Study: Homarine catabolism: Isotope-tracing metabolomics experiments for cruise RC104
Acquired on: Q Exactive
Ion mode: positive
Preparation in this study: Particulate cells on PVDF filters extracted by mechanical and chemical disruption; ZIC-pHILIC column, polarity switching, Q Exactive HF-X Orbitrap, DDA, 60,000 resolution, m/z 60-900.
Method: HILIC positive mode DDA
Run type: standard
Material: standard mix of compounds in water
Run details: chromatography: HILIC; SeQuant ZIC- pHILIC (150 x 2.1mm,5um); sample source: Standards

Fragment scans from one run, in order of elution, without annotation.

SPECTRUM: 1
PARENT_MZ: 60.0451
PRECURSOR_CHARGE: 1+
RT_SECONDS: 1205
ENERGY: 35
60.0451|1.000
60.0581|0.183
60.0644|0.531

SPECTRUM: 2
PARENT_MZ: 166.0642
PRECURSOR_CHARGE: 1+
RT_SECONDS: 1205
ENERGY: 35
82.0143|0.251
84.0118|0.100
100.0247|0.822
102.0041|0.100
102.0223|0.563
118.0351|0.398
120.0143|0.330
120.0326|0.410
143.0301|1.000
161.0406|0.266

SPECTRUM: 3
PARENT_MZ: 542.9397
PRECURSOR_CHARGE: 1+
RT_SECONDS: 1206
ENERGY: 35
183.8685|0.205
205.0766|0.175
217.2332|1.000
217.2470|0.258
232.9686|0.214
250.9797|0.691
273.9943|0.211
291.9595|0.217
446.8837|0.225
533.9898|0.200

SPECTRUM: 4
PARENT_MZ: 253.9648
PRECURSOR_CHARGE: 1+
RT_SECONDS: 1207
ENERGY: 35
184.0938|0.042
205.1429|0.045
212.9381|0.873
220.7601|0.095
220.7732|0.109
230.9487|1.000
231.0763|0.089
248.9465|0.632
250.9346|0.044
253.9647|0.148

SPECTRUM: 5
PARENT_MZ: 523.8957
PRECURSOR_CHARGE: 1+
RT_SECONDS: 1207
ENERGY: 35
64.9813|0.196
67.9527|0.219
88.9895|0.195
96.0531|0.210
112.9028|0.198
227.0187|0.235
272.9623|1.000
348.8308|0.255
464.5181|0.254
484.2717|0.244

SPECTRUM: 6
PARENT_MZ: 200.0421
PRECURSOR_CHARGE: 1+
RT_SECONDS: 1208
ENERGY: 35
134.9989|0.142
135.9997|0.565
150.9762|0.242
152.9738|0.119
153.0095|0.178
154.0103|0.713
159.0156|0.544
176.0253|0.111
177.0262|1.000
194.9868|0.280

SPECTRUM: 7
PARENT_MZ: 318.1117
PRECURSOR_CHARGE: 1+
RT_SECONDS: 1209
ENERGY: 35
248.0437|0.440
254.0331|0.250
270.0644|0.203
272.0434|0.150
272.0799|0.186
288.0748|0.157
290.0903|0.774
295.0958|0.752
313.1064|1.000
318.1118|0.160

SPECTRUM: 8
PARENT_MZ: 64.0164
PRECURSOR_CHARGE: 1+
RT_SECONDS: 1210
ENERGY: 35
54.5288|1.000
60.2822|0.929
60.3425|0.827

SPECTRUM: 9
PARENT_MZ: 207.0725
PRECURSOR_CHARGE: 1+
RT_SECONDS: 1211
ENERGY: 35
80.0428|0.076
100.0247|0.255
118.0350|0.171
120.0144|0.146
125.0198|0.070
143.0300|1.000
161.0405|0.375
166.0467|0.077
172.9571|0.068
198.9710|0.126

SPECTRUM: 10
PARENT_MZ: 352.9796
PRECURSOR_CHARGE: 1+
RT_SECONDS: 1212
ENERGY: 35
91.9542|0.127
128.9536|0.277
192.9897|0.801
192.9979|0.128
210.9998|0.688
216.0052|1.000
224.8304|0.232
234.0157|0.844
239.0209|0.366
326.8867|0.229

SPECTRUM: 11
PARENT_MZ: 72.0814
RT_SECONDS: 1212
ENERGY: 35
55.0550|0.135
57.0580|0.048
72.0814|1.000

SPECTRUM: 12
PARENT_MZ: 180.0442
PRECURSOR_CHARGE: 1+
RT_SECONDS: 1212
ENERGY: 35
116.9885|0.091
134.9989|1.000
153.0094|0.969
158.0148|0.349
176.0254|0.512

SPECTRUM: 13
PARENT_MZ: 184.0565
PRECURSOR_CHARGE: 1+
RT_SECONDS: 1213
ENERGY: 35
117.0511|0.493
118.0351|0.339
135.0615|0.434
136.0455|0.354
136.9963|0.341
137.9972|0.945
155.0067|0.309
156.0077|1.000
161.0406|0.704
179.0236|0.556

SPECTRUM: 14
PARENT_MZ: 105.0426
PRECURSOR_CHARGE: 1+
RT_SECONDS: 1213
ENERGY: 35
62.3214|0.737
64.2033|0.798
73.2878|0.722
73.3599|0.767
75.1930|0.704
76.5772|0.865
83.6972|0.842
83.6999|1.000
87.6724|0.697
96.4360|0.752

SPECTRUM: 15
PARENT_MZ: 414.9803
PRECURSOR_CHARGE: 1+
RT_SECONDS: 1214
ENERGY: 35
64.0015|0.240
119.0856|0.761
123.0401|0.235
145.0189|0.248
151.9938|0.286
232.0476|0.246
234.0154|0.305
251.9806|1.000
258.2881|0.255
377.2526|0.249

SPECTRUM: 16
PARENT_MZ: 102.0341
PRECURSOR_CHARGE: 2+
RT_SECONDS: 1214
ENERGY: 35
56.9655|0.481
60.9584|1.000
67.5105|0.195
74.0606|0.145
74.0971|0.225
76.5158|0.132
79.0185|0.594
88.0236|0.368
97.0080|0.512
120.0240|0.144

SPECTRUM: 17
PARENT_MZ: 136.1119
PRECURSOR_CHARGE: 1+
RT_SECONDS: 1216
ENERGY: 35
121.0887|0.014
136.1121|1.000

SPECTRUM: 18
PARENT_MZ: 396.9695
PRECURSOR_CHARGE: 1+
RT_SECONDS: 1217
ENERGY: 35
68.0285|0.200
192.9894|1.000
210.9998|0.639
216.0059|0.609
227.0085|0.304
234.0164|0.473
239.0216|0.393
321.1933|0.235
370.8965|0.363
380.3768|0.252

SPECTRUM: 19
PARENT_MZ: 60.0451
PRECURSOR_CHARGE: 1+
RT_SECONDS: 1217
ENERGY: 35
60.0451|1.000
60.0581|0.171
60.0644|0.502

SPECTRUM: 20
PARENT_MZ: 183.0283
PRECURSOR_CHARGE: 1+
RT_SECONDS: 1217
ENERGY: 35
110.0715|0.026
118.9860|0.044
135.9997|0.039
136.9963|0.864
153.0093|0.033
154.0103|0.044
155.0067|1.000
160.0122|0.325
178.0227|0.529
183.0281|0.028

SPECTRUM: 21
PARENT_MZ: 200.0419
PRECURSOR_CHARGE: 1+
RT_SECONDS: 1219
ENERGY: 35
132.9662|0.122
134.9988|0.127
135.9997|0.594
150.9765|0.324
152.9739|0.140
153.0096|0.137
154.0102|0.629
159.0156|0.646
177.0262|1.000
194.9870|0.448

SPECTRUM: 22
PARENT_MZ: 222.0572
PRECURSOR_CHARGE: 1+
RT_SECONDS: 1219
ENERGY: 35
58.0658|0.027
134.9987|0.028
157.9813|0.032
158.0147|0.070
175.9919|0.044
176.0254|1.000
194.0362|0.078
195.9409|0.032
199.0413|0.286
219.1583|0.060

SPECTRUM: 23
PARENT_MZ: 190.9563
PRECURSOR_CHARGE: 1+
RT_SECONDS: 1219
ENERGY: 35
57.9825|0.036
86.1147|0.032
157.9015|0.034
190.9563|1.000

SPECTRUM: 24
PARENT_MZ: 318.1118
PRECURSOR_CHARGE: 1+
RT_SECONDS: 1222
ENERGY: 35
248.0436|0.471
254.0331|0.258
270.0643|0.224
272.0438|0.142
272.0800|0.183
288.0748|0.185
290.0903|0.799
295.0959|0.780
313.1064|1.000
318.1120|0.170

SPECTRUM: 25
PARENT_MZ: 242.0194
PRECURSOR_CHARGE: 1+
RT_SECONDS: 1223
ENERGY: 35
133.9667|0.080
151.9773|0.070
194.9871|0.174
195.9877|1.000
212.9974|0.190
213.9984|0.855
217.2243|0.274
218.9664|0.321
219.0037|0.461
237.0146|0.332

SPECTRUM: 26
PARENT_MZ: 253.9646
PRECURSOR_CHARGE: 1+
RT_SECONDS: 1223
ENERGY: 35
205.1208|0.046
212.9382|0.826
218.8210|0.181
218.9293|0.041
230.9485|1.000
248.9465|0.541
253.9645|0.116

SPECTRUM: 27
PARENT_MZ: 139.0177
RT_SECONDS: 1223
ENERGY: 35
56.0686|0.075
56.9655|1.000
79.9993|0.073
97.9917|0.210
116.0022|0.246
131.0755|0.076
134.0126|0.230

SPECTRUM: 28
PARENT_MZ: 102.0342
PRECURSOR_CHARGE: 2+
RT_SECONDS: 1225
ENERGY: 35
56.9655|0.400
60.9584|1.000
67.5106|0.216
74.0606|0.201
74.0971|0.185
76.5157|0.129
79.0184|0.683
88.0236|0.345
97.0080|0.517
120.0237|0.096

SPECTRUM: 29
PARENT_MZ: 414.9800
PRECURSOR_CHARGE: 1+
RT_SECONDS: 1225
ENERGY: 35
119.0857|0.924
160.8691|0.337
210.9642|0.374
216.0056|0.520
233.9715|0.350
251.9809|1.000
274.9605|0.494
292.9587|0.497
344.8840|0.308
381.4705|0.308

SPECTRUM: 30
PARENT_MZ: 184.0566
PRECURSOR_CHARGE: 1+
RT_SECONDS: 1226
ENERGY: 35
117.0511|0.463
118.0351|0.385
135.0615|0.462
136.0455|0.331
136.9964|0.372
137.9973|0.948
155.0069|0.401
156.0078|1.000
161.0407|0.730
179.0238|0.546

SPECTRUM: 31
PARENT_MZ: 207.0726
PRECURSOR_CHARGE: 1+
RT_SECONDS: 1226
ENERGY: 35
100.0247|0.363
118.0351|0.242
120.0146|0.116
128.8512|0.072
134.9009|0.075
143.0301|1.000
161.0408|0.246
179.0057|0.175
184.0460|0.072
194.2191|0.070

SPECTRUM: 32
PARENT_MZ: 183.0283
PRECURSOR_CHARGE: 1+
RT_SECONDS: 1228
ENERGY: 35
118.9861|0.045
135.9997|0.038
136.9963|0.783
153.0091|0.026
154.0102|0.045
155.0068|1.000
160.0122|0.321
160.0623|0.024
178.0227|0.533
183.0280|0.029

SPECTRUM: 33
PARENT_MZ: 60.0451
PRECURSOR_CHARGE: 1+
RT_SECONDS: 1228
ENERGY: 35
60.0451|1.000
60.0581|0.172
60.0644|0.526

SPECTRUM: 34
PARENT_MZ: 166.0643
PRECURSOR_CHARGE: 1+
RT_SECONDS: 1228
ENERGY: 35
82.0144|0.247
84.0119|0.100
100.0247|0.770
102.0223|0.534
118.0351|0.388
120.0144|0.282
120.0326|0.350
143.0301|1.000
161.0407|0.261
161.0588|0.089

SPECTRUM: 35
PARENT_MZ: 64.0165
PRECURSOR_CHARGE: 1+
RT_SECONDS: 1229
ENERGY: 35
54.5341|0.808
55.8540|0.893
62.2284|1.000

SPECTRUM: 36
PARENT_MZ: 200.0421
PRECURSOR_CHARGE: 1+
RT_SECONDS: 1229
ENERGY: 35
134.0126|0.116
134.9988|0.131
135.9997|0.603
150.9764|0.235
152.9739|0.167
153.0095|0.202
154.0102|0.817
159.0158|0.581
177.0262|1.000
194.9867|0.282

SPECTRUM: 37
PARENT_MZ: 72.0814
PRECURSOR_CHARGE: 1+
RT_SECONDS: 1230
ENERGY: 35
55.0550|0.139
57.0580|0.043
72.0814|1.000

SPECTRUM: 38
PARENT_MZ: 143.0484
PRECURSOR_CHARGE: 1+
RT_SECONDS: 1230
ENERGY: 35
95.0495|0.118
100.0246|0.155
102.0222|0.315
118.0352|0.303
119.9877|0.101
120.0238|1.000
120.0327|0.257
136.0456|0.339
137.9976|0.304

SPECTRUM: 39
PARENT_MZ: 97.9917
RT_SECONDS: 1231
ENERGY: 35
56.9655|1.000

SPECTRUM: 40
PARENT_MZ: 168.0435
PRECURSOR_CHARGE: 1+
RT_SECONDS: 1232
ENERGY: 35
84.0119|0.093
102.0223|0.787
104.0014|0.049
120.0327|0.649
122.0119|0.321
125.0380|0.060
140.0222|0.130
145.0277|1.000
163.0383|0.365
168.0436|0.152

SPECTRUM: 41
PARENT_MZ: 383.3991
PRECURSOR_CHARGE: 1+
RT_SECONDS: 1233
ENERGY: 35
55.9803|0.289
227.0048|0.283
248.9474|0.442
266.9576|1.000
267.9592|0.429
272.9268|0.239
282.9348|0.255
290.9235|0.403
307.9395|0.292
308.9365|0.343

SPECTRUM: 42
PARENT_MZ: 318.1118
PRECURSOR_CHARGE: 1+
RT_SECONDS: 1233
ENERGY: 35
230.0327|0.148
248.0436|0.418
254.0330|0.215
270.0646|0.177
272.0798|0.167
288.0746|0.171
290.0903|0.744
295.0958|0.711
313.1063|1.000
318.1118|0.133

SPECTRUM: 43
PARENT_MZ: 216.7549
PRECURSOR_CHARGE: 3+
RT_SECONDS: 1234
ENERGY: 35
95.0495|0.450
96.0528|0.427
142.9962|0.833
143.9996|0.899
155.0702|0.612
160.0230|0.704
161.0261|0.778
173.0808|0.589
193.9901|1.000
212.0009|0.600

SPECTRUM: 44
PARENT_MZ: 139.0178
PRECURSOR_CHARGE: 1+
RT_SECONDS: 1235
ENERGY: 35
54.0563|0.057
56.9655|1.000
63.0855|0.055
72.8941|0.059
73.9253|0.067
78.8831|0.064
97.9918|0.236
116.0020|0.133
134.0126|0.131

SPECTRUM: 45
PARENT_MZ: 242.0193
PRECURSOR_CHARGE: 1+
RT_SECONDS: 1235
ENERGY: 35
151.9775|0.072
194.9865|0.174
195.9876|1.000
212.9972|0.180
213.9983|0.900
218.0044|0.054
218.9662|0.292
219.0036|0.435
220.8936|0.143
237.0144|0.326

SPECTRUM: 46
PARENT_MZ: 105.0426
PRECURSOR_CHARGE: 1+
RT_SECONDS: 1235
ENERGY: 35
57.9251|0.748
64.0857|0.713
95.0496|1.000
105.0452|0.861

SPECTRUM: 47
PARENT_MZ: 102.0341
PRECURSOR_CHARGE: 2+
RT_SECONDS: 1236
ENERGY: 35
56.9656|0.455
60.9584|1.000
67.5105|0.146
74.0607|0.145
74.0971|0.184
76.5158|0.110
79.0185|0.577
88.0237|0.420
97.0080|0.527
120.0238|0.112

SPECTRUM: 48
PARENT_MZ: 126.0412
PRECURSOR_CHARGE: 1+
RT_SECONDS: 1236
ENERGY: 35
85.0514|0.172
101.0253|0.699
102.0223|0.997
103.0256|0.826
119.0357|0.520
120.0142|0.141
120.0326|0.732
121.0151|1.000
121.0297|0.164
121.0359|0.768

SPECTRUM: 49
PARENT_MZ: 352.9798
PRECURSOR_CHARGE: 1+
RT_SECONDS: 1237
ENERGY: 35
68.9045|0.123
127.9191|0.131
192.9892|1.000
210.9996|0.730
216.0051|0.839
234.0157|0.524
239.0215|0.298
251.7732|0.125
312.9268|0.133
326.8850|0.168

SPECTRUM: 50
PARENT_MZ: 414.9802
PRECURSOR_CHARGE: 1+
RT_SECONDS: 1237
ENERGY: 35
119.0858|0.627
216.0050|0.203
219.0448|1.000
234.0161|0.226
236.9006|0.194
251.9810|0.509
273.1537|0.199
274.9966|0.222
343.0616|0.203
344.8845|0.377

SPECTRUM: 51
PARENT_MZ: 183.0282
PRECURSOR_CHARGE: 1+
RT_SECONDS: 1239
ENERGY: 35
118.9860|0.054
135.9997|0.039
136.9963|0.831
153.0094|0.032
154.0101|0.053
155.0067|1.000
160.0122|0.314
160.0624|0.024
178.0227|0.521
183.0281|0.035

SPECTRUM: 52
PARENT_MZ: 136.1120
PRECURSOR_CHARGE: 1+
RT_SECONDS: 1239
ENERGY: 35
121.0887|0.017
136.1121|1.000

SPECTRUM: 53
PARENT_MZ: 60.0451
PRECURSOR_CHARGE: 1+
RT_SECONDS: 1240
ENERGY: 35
60.0451|1.000
60.0582|0.161
60.0645|0.492

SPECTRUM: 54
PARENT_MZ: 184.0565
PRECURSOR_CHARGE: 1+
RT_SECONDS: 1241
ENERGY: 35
117.0510|0.527
118.0350|0.331
135.0614|0.388
136.9962|0.328
137.9972|0.902
155.0068|0.403
156.0077|1.000
161.0134|0.302
161.0406|0.769
179.0237|0.515

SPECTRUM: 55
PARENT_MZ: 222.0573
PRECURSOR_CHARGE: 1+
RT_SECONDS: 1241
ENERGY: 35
107.0493|0.021
153.0095|0.039
158.0149|0.080
175.9922|0.052
176.0254|1.000
194.0359|0.080
195.9416|0.022
198.9705|0.038
199.0413|0.280
222.0574|0.036

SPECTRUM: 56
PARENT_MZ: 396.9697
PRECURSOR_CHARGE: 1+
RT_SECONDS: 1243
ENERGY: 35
156.0043|0.236
192.9892|1.000
205.9009|0.203
210.9999|0.653
216.0049|0.937
234.0159|0.574
239.0208|0.304
326.8867|0.423
370.8981|0.378
381.1406|0.191

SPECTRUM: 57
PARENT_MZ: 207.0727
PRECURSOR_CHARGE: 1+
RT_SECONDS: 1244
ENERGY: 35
74.0194|0.092
100.0247|0.308
118.0349|0.161
120.0143|0.159
143.0302|1.000
159.8976|0.088
161.0407|0.244
166.0464|0.173
190.0090|0.086
198.9713|0.108

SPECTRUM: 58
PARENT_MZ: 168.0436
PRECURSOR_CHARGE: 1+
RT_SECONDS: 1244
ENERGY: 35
84.0119|0.066
102.0223|0.861
120.0326|0.656
122.0119|0.336
125.0379|0.057
140.0223|0.146
145.0277|1.000
163.0201|0.045
163.0381|0.354
168.0435|0.105

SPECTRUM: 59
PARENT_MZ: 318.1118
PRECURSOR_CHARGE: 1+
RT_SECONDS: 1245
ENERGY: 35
230.0329|0.180
248.0436|0.442
254.0330|0.249
270.0643|0.240
272.0797|0.174
288.0748|0.153
290.0903|0.791
295.0958|0.826
313.1062|1.000
318.1116|0.180

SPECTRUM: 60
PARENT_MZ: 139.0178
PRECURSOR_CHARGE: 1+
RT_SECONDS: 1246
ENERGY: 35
50.0285|0.081
53.0360|0.098
56.9656|1.000
83.9671|0.081
97.9916|0.305
116.0020|0.317
133.0160|0.079
134.0123|0.189

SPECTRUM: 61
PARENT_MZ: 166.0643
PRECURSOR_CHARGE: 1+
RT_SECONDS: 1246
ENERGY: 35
82.0143|0.237
100.0247|0.823
102.0039|0.105
102.0222|0.562
118.0351|0.411
120.0144|0.291
120.0326|0.435
143.0301|1.000
143.0482|0.129
161.0406|0.260

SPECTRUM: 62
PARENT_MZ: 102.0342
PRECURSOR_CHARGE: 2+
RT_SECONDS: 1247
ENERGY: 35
56.9655|0.473
60.9584|1.000
67.5106|0.217
74.0606|0.148
74.0970|0.220
76.5158|0.098
79.0185|0.641
88.0236|0.382
97.0080|0.503
120.0239|0.160

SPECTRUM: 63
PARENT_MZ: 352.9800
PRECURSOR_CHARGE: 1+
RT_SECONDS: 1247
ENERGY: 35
114.8977|0.106
163.1300|0.122
192.9892|1.000
210.9995|0.750
216.0054|0.696
224.8327|0.191
234.0159|0.718
239.0213|0.356
326.8861|0.170
340.9290|0.117

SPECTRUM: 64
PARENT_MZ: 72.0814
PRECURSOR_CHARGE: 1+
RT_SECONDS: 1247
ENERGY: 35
55.0550|0.144
57.0581|0.044
72.0814|1.000

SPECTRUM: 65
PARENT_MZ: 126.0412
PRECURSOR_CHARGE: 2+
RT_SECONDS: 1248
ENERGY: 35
100.0248|0.180
101.0254|0.643
102.0223|1.000
103.0195|0.154
103.0256|0.731
119.0356|0.393
120.0326|0.806
121.0151|0.681
121.0359|0.745
139.0254|0.379

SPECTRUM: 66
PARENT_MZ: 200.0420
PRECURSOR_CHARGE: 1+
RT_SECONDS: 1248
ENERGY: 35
134.9989|0.101
135.9997|0.566
150.9765|0.203
152.9741|0.148
153.0093|0.125
154.0102|0.605
159.0157|0.549
177.0262|1.000
194.9867|0.324
200.0421|0.113

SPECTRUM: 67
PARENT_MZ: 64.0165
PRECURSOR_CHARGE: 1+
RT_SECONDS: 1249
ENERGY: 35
62.0919|0.985
64.0192|1.000

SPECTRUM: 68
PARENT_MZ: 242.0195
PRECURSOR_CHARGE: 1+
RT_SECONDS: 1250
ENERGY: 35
150.9764|0.073
194.9870|0.210
195.9877|1.000
212.9975|0.151
213.9984|0.858
218.0883|0.080
218.1017|0.140
218.9664|0.347
219.0036|0.472
237.0147|0.305

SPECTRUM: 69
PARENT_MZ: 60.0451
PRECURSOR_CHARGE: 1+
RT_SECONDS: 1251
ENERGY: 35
60.0451|1.000
60.0581|0.154
60.0645|0.457

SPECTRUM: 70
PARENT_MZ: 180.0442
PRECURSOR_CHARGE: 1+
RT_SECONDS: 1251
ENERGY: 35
116.9885|0.099
134.9989|1.000
153.0094|0.915
158.0148|0.348
176.0254|0.513

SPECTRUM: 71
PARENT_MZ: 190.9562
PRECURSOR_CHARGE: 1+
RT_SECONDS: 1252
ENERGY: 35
67.9005|0.038
68.0296|0.038
190.9564|1.000

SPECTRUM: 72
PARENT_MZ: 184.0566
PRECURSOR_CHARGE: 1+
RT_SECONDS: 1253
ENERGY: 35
117.0512|0.432
118.0351|0.293
135.0615|0.409
136.9964|0.285
137.9973|0.750
155.0069|0.423
156.0077|1.000
161.0134|0.315
161.0407|0.684
179.0237|0.460

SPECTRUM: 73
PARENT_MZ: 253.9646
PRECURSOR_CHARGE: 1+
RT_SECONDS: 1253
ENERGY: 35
53.8963|0.034
58.0094|0.037
67.9731|0.038
116.1351|0.037
167.8941|0.042
188.9208|0.042
212.9380|0.831
230.9487|1.000
248.9468|0.521
253.9650|0.108

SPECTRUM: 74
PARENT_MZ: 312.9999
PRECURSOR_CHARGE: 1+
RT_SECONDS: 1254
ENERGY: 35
91.0547|0.427
134.9989|0.428
149.0233|0.213
153.0092|0.322
158.0147|0.613
176.0255|1.000
181.0307|0.258
199.0413|0.346
219.0374|0.347
307.9374|0.140

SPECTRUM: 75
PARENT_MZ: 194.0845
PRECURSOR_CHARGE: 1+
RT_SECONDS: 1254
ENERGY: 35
58.0659|0.124
71.0736|0.062
72.0814|0.622
123.0111|0.188
135.0441|0.474
148.0455|0.054
149.0597|0.058
171.0614|0.083
189.0723|0.043
194.0845|1.000

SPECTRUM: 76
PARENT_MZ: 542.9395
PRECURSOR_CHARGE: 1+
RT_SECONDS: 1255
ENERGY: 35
59.0654|0.369
65.0834|0.335
71.0041|0.359
143.0947|0.363
227.0209|0.502
250.9803|0.778
252.0375|0.362
291.9605|1.000
490.8783|0.434

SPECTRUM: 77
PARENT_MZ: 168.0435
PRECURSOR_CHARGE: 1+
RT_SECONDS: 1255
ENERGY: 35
84.0118|0.083
102.0223|0.748
120.0326|0.600
122.0118|0.321
125.0380|0.060
140.0222|0.156
143.0483|0.048
145.0277|1.000
163.0381|0.318
168.0435|0.103

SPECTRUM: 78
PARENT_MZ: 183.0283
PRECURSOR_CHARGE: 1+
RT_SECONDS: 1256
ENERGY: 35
118.9861|0.046
134.9989|0.024
135.9997|0.037
136.9963|0.812
153.0094|0.036
154.0101|0.044
155.0068|1.000
160.0122|0.300
178.0227|0.489
183.0281|0.037

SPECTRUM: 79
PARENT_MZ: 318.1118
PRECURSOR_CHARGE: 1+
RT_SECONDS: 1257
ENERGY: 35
230.0331|0.159
248.0436|0.490
254.0330|0.266
270.0642|0.227
272.0800|0.186
288.0750|0.156
290.0904|0.828
295.0958|0.778
313.1064|1.000
318.1117|0.147

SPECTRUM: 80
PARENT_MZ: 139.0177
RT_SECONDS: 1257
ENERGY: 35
56.9656|1.000
64.9851|0.080
71.0193|0.085
97.9918|0.256
98.1267|0.073
116.0021|0.244
134.0124|0.116

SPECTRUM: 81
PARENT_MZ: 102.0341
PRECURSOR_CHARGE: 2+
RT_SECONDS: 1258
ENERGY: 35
56.9655|0.419
58.0659|0.100
60.9584|1.000
67.5106|0.194
74.0607|0.157
74.0970|0.132
76.5157|0.122
79.0185|0.568
88.0236|0.445
97.0081|0.579

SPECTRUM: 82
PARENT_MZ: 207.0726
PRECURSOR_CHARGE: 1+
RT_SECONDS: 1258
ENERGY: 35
79.8997|0.084
92.0121|0.078
100.0246|0.323
109.8456|0.075
118.0349|0.191
142.1896|0.103
143.0301|1.000
161.0406|0.178
166.0464|0.091
184.0453|0.113

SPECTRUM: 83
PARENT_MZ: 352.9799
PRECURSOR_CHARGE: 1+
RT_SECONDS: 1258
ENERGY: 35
55.0367|0.132
60.0751|0.136
87.8658|0.134
192.9894|1.000
210.9997|0.983
216.0055|0.975
234.0161|0.724
239.0216|0.405
301.3012|0.156
301.9983|0.372

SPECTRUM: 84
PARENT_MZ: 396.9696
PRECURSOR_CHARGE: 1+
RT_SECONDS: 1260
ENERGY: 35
192.9899|0.379
211.0003|0.324
211.0861|0.107
214.9012|0.369
214.9141|1.000
216.0057|0.343
234.0157|0.331
239.0220|0.302
326.8872|0.151
336.7851|0.108

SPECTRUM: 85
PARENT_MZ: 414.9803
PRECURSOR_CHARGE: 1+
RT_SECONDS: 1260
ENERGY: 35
81.1000|0.243
83.9454|0.178
119.0857|0.757
251.9805|1.000
274.9972|0.268
391.9288|0.310

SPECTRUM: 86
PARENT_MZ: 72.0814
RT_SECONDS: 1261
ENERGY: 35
55.0550|0.137
56.0504|0.006
57.0581|0.051
72.0815|1.000

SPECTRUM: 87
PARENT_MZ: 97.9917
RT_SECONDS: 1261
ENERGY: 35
56.9656|1.000

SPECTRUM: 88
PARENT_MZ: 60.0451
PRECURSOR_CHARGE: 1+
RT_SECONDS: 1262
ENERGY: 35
60.0451|1.000
60.0581|0.144
60.0644|0.420

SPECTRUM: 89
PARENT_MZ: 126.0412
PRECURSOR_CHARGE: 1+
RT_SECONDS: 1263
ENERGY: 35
85.0513|0.120
101.0253|0.694
102.0222|1.000
103.0256|0.771
119.0357|0.562
120.0142|0.126
120.0326|0.665
121.0152|0.703
121.0310|0.113
121.0358|0.681

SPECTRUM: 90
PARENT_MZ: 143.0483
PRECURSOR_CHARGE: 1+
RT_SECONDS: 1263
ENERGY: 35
60.9583|0.143
95.0497|0.201
102.0223|0.187
118.0351|0.302
120.0238|1.000
120.0325|0.300
135.0613|0.110
136.0455|0.213
137.9973|0.236
138.0343|0.138

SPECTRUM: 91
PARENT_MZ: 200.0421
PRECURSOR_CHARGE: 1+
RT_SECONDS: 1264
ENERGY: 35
134.9989|0.162
135.9996|0.474
150.9763|0.248
152.9741|0.178
153.0092|0.126
154.0102|0.538
159.0156|0.562
177.0263|1.000
194.9868|0.247
200.0420|0.136

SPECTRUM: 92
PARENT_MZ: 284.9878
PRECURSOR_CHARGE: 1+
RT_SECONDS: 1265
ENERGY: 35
50.9987|0.385
73.9464|0.415
127.9395|0.404
132.9657|0.667
150.9766|1.000
173.9921|0.869
192.9892|0.396
205.0245|0.451
238.9721|0.379
272.9625|0.469

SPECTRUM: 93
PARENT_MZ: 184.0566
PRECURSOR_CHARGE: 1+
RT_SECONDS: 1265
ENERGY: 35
117.0512|0.519
135.0614|0.396
136.0455|0.355
136.9962|0.322
137.9973|0.791
155.0067|0.386
156.0078|1.000
161.0136|0.287
161.0407|0.731
179.0238|0.539

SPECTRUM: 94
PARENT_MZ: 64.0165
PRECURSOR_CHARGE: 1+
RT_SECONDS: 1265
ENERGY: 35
51.5497|0.992
60.1464|0.900
61.4619|1.000
62.2051|0.964

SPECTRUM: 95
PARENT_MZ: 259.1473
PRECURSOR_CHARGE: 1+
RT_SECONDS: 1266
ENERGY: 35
209.9676|0.289
212.9605|0.219
212.9763|1.000
212.9885|0.498
217.1588|0.242
217.2132|0.201
217.2259|0.643
235.9921|0.696
236.0047|0.387
253.9799|0.184

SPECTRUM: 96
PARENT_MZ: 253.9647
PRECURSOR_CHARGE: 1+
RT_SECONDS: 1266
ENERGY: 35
60.0614|0.043
72.0644|0.042
175.0211|0.041
199.2316|0.041
212.9383|1.000
220.0710|0.202
230.9486|0.965
248.9466|0.577
253.9645|0.131

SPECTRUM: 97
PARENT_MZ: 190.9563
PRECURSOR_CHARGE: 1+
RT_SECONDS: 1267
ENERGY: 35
60.9554|0.044
80.9147|0.036
112.0242|0.042
165.8871|0.037
181.9893|0.045
190.9563|1.000

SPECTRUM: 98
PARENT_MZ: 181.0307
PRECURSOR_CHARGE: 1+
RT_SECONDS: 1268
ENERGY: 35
116.9885|0.093
134.9989|1.000
153.0093|0.939
158.0148|0.338
176.0253|0.512

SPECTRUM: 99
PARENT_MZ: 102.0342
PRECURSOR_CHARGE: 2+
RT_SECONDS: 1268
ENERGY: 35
56.9656|0.366
60.9584|1.000
67.5105|0.124
74.0607|0.165
74.0971|0.158
76.5157|0.089
79.0185|0.441
88.0237|0.330
97.0081|0.504
120.0237|0.127

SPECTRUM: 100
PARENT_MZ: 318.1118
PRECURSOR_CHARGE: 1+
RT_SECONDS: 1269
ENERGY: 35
230.0330|0.128
248.0436|0.450
254.0328|0.239
270.0644|0.215
272.0437|0.141
272.0800|0.165
288.0748|0.159
290.0904|0.693
295.0958|0.753
313.1064|1.000
